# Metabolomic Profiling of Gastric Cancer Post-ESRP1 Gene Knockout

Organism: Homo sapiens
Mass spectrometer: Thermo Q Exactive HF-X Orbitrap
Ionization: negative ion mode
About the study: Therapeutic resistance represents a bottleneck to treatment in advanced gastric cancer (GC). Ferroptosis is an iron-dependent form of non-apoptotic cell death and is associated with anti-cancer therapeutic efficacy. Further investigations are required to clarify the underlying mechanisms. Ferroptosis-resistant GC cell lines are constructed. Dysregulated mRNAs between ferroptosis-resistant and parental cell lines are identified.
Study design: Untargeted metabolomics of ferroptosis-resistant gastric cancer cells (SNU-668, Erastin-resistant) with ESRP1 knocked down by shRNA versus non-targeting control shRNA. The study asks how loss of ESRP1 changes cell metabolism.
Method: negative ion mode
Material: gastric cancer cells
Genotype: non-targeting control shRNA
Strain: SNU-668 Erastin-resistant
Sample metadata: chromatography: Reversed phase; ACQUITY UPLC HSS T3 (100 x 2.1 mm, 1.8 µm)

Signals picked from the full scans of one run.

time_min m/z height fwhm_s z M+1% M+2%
7.80 112.9846 2.6e6 11 - - -
7.80 165.8936 4.7e5 13 - - -
7.81 96.9590 3.2e6 1 - - -
7.81 102.9557 2.1e6 26 - - -
7.82 110.9250 3.4e6 3 - - -
7.85 174.9553 1.0e6 17 - - -
7.85 195.7998 3.9e5 8 - - -
7.85 160.8045 3.0e5 12 - - -
7.86 112.9845 2.9e6 3 - - -
7.87 96.9590 3.6e6 3 - - -
7.87 96.9685 9.7e5 17 - - -
7.87 226.9655 8.1e5 14 - - -
7.88 150.9531 3.6e5 6 - - -
7.89 110.9250 3.2e6 4 - - -
7.89 219.8450 3.0e5 15 - - -
